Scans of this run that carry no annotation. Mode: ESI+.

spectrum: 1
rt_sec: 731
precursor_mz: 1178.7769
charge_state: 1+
masses: [226.9518,158.9645,430.9148,362.9265,90.9772,498.9030,294.9394,566.8883,226.9263,303.3377,350.8305,702.8627,694.4697,625.7155]
heights: [100,41,36,32,25,9,8,4,3,3,2,2,2,2]

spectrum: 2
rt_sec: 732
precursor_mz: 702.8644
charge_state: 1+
masses: [226.9517,90.9772,158.9642,362.9267,294.9400,303.3183,74.0970]
heights: [100,70,64,4,2,2,1]

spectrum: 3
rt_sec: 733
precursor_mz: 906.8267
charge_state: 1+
masses: [226.9518,158.9644,90.9772,362.9264,430.9135,294.9395,219.0293,570.2776,104.9621,115.0289,64.9776,86.8807,226.9725,211.2348]
heights: [100,44,41,24,9,6,4,1,1,1,1,1,1,1]

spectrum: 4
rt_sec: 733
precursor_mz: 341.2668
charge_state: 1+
masses: [341.2668,219.7529,64.9781,219.7767,176.0802,103.1114,56.0376]
heights: [100,14,12,12,7,6,6]

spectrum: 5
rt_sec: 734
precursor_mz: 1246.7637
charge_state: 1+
masses: [226.9517,158.9645,430.9145,362.9264,90.9772,498.9031,566.8894,294.9387,226.9260,220.7598,426.3374,1053.6287,220.7824,412.4109,389.8013]
heights: [100,35,34,27,20,8,5,5,4,4,3,2,2,2,2]

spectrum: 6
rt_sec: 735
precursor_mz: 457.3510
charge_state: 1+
masses: [457.3515,303.3204,183.8500,184.9797,365.8166]
heights: [100,8,5,5,5]

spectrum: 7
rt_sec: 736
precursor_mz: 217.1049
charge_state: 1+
masses: [217.1048,80.9485,62.9823,90.9771,77.0492,68.1010,86.1050]
heights: [100,39,11,9,3,2,2]

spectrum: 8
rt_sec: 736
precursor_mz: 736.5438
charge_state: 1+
masses: [74.0971,495.2664,90.9771,57.0704,158.9639,226.9509,607.3872,619.0681,622.8455,190.0356,383.1392,190.0034]
heights: [100,12,12,11,11,10,7,6,6,6,6,5]

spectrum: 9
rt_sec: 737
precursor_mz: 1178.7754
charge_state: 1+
masses: [226.9517,430.9139,158.9641,362.9263,90.9772,498.9048,294.9394,566.8847,303.3236,288.8141,312.0584,359.0928]
heights: [100,33,32,27,23,8,6,4,3,2,1,1]

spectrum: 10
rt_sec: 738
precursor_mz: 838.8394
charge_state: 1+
masses: [226.9517,158.9642,90.9772,362.9266,430.9151,294.9379,303.3263,721.5978]
heights: [100,49,48,19,6,5,4,1]

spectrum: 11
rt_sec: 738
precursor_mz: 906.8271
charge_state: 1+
masses: [226.9517,158.9643,90.9772,362.9261,430.9140,217.8283,294.9397,226.9718,226.9786,303.3368,769.2603]
heights: [100,48,44,17,8,5,5,1,1,1,1]

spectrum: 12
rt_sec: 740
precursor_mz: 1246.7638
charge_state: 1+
masses: [226.9517,430.9133,362.9260,158.9642,90.9771,498.9008,294.9398,566.8877,303.3486,791.5103,183.0813,237.8948]
heights: [100,36,33,32,21,8,8,6,2,2,2,2]

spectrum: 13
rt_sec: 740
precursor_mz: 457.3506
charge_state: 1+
masses: [457.3475,184.8885,303.3116,184.9802,74.0969,66.8866,219.9868,62.0932]
heights: [100,9,8,7,6,5,5,5]

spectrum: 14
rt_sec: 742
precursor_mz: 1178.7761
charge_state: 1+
masses: [226.9517,158.9643,430.9146,362.9260,90.9772,294.9383,498.9003,566.8927,634.8611,607.2779,344.3397]
heights: [100,35,31,28,27,6,5,3,2,2,1]

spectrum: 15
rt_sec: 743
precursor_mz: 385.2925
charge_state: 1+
masses: [385.2932,216.7866,74.0970,303.3341,64.9780,108.8570,210.0133]
heights: [100,39,11,10,7,5,5]

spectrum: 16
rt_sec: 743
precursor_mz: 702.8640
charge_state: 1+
masses: [226.9516,90.9772,158.9642,362.9262,294.9402,303.3257]
heights: [100,70,64,6,3,1]

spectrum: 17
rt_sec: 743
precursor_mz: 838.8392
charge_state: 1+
masses: [226.9516,90.9772,158.9642,362.9263,294.9387,430.9141,218.2349,303.3252,362.8780,283.2629]
heights: [100,49,49,17,5,5,3,1,1,1]

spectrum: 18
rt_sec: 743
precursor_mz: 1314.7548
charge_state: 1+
masses: [226.9516,430.9138,158.9642,362.9258,90.9770,498.9029,217.7782,294.9389,566.8891,634.8767,514.2795,762.3130,300.2921,1053.9294,157.9578]
heights: [100,33,30,30,21,13,9,7,7,4,2,2,2,2,2]

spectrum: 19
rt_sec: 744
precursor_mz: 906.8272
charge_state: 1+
masses: [226.9516,158.9642,90.9771,362.9265,430.9141,294.9401,217.8199,217.8457,303.3411,316.3367]
heights: [100,53,44,22,9,5,2,2,1,1]

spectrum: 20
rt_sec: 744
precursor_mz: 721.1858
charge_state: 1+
masses: [721.1823,661.2691,689.2701,629.2515,575.2365,662.2819,90.9769,576.2416,295.0470,660.2733,296.0511,158.9641,120.8874,192.8376,59.0675]
heights: [100,11,11,11,8,8,7,7,5,5,5,4,4,4,3]

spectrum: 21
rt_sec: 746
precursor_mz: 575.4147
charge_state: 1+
masses: [575.4142,219.0025,371.1602,63.9333,185.9417]
heights: [100,13,13,4,4]

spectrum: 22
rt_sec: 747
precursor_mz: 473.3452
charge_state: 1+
masses: [473.3447,64.9781,132.9872,74.0970,303.3197,321.0655,61.0341,66.8837,221.1551]
heights: [100,11,10,8,6,5,4,4,4]

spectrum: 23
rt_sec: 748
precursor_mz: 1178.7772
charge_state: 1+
masses: [226.9516,158.9643,362.9268,430.9140,90.9772,498.9002,294.9399,566.8929,303.3203,362.8783,362.9779,1058.0703,634.8812,889.0719,104.9500,1007.3636,939.1565,281.2353,455.1179,366.4045,401.1668,769.1396,145.0527,305.9869]
heights: [100,37,31,30,25,8,6,2,2,2,2,1,1,1,1,1,1,1,1,1,1,1,1,1]

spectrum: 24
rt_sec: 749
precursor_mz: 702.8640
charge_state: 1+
masses: [226.9516,90.9772,158.9642,362.9260,218.1080,294.9397]
heights: [100,74,64,6,3,3]

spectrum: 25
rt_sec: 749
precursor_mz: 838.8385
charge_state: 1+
masses: [226.9516,158.9642,90.9771,362.9262,294.9383,430.9138]
heights: [100,52,47,18,6,5]

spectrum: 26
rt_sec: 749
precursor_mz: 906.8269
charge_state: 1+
masses: [226.9516,158.9642,90.9772,362.9262,430.9126,294.9385,303.7640]
heights: [100,53,47,21,7,6,1]

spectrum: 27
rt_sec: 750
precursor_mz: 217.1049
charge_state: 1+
masses: [217.1047,80.9485,90.9772,62.9824,103.9138,77.0534]
heights: [100,42,11,8,2,2]

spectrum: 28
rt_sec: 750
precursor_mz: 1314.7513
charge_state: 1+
masses: [226.9517,158.9642,430.9137,362.9265,90.9772,498.9016,566.8918,294.9386,226.9262,634.8726,1146.6425,195.8830]
heights: [100,33,32,29,18,12,8,7,4,4,2,2]

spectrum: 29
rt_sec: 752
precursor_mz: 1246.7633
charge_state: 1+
masses: [226.9516,158.9642,430.9149,362.9262,90.9771,498.9012,294.9393,219.0257,566.8905,303.3326,634.8714,826.3431,1199.2739,430.4525,127.1027]
heights: [100,34,31,30,21,8,6,5,5,2,2,2,1,1,1]

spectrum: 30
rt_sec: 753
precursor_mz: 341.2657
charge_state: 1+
masses: [341.2669,217.7814,217.7553,64.9780,303.3348,225.7648,108.0665,110.0810,67.0608,75.1004,147.0885]
heights: [100,24,12,12,8,6,6,6,6,5,5]

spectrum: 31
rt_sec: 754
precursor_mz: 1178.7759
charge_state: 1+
masses: [226.9515,158.9642,430.9142,362.9265,90.9772,498.9010,294.9391,566.8881,303.3181,362.8782,634.8691,1018.7991,886.2058,702.8597,532.1279,770.7679]
heights: [100,39,32,31,24,7,6,3,3,2,2,1,1,1,1,1]

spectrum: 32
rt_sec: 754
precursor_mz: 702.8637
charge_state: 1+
masses: [226.9515,90.9771,158.9641,362.9251,294.9387,303.3210]
heights: [100,67,59,5,3,2]

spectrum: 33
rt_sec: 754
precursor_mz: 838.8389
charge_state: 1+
masses: [226.9515,158.9642,90.9772,362.9261,430.9132,294.9388,303.3352,74.0970]
heights: [100,49,49,18,6,4,2,1]

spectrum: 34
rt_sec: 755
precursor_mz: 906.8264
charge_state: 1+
masses: [226.9516,158.9642,90.9772,362.9264,430.9137,294.9390,217.1703]
heights: [100,45,41,19,8,6,5]

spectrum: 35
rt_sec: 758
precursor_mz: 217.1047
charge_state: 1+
masses: [217.1046,80.9485,90.9773,62.9824,141.0133,167.8836]
heights: [100,55,16,14,3,3]

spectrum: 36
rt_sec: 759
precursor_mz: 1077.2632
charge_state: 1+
masses: [1077.2627,226.9514,90.9774,158.9646,362.9265,430.9136,303.3182,498.9027,667.2520,1041.6166,396.7235,144.8657,149.1882,125.1279,79.1123]
heights: [100,63,34,27,13,12,6,5,5,4,4,4,3,3,3]

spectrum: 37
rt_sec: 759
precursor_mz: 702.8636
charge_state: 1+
masses: [226.9515,90.9771,158.9642,362.9258,294.9384]
heights: [100,65,57,5,3]

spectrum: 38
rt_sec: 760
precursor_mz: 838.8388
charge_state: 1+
masses: [226.9515,158.9641,90.9771,362.9263,430.9124,294.9385,220.7745]
heights: [100,47,46,19,5,5,1]

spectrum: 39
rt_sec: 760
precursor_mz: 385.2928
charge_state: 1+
masses: [385.2929,303.3188,64.9781,59.8970]
heights: [100,6,6,5]

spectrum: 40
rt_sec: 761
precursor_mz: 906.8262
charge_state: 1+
masses: [226.9515,158.9642,90.9772,362.9261,430.9138,294.9388,303.3123]
heights: [100,54,46,19,8,6,2]

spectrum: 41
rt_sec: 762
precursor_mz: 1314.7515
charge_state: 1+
masses: [226.9516,430.9140,158.9641,362.9260,90.9772,498.9019,294.9391,566.8876,634.8707,303.3196,702.8598,197.1604,622.6703,764.7993,1022.9946]
heights: [100,33,30,29,16,10,7,6,3,2,2,2,2,1,1]

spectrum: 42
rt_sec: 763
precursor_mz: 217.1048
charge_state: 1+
masses: [217.1047,80.9485,90.9773,62.9824,154.9704,76.9409]
heights: [100,55,18,13,3,3]

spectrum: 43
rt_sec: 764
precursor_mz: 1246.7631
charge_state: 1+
masses: [226.9516,158.9642,430.9144,362.9263,90.9772,498.9017,294.9384,566.8871,218.2440,362.8776,218.2692,303.3306,97.0014,133.9022]
heights: [100,33,31,29,23,10,6,5,3,3,2,2,1,1]

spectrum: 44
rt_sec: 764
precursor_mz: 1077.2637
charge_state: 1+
masses: [1077.2621,226.9516,90.9772,158.9642,362.9270,430.9146,223.8560,176.8180,566.8892,159.9982,258.9149,186.0431,175.0033,258.8224,82.0484]
heights: [100,37,25,20,8,8,4,3,3,3,2,2,2,2,2]

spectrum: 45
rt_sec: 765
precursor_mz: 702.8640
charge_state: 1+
masses: [226.9516,90.9771,158.9641,362.9272,294.9383,303.3410]
heights: [100,68,60,5,3,1]

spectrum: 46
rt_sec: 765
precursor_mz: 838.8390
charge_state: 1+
masses: [226.9516,90.9772,158.9642,362.9264,430.9140,294.9386,303.3186]
heights: [100,51,49,16,6,5,2]

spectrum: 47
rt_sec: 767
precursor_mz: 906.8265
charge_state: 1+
masses: [226.9516,158.9642,90.9772,362.9261,430.9136,294.9388]
heights: [100,45,42,19,8,6]

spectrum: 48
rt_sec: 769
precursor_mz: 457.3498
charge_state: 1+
masses: [457.3490,218.7915,184.9806,184.8891,252.9669,91.0240,97.0806,159.8364]
heights: [100,19,7,7,6,5,4,4]

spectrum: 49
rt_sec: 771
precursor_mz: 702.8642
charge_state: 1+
masses: [226.9516,90.9772,158.9642,362.9270,294.9393,303.3223]
heights: [100,70,59,5,3,1]

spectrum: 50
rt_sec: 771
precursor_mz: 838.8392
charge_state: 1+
masses: [226.9516,158.9642,90.9771,362.9264,294.9385,430.9133,303.3426]
heights: [100,50,46,16,6,5,2]

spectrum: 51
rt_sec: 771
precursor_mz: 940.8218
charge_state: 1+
masses: [226.9516,90.9771,158.9643,303.3416,430.9131,362.9252,294.9391,531.1928,761.9778,110.9890,109.8950]
heights: [100,58,50,18,17,15,9,7,5,5,5]

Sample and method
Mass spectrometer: Q Exactive HF
Preparation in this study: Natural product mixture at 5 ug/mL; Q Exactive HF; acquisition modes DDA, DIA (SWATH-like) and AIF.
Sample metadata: run type: standard; dose: 5 ug/mL; method: data-dependent acquisition (DDA), Q Exactive HF; material: mixture of natural product standards
Dataset: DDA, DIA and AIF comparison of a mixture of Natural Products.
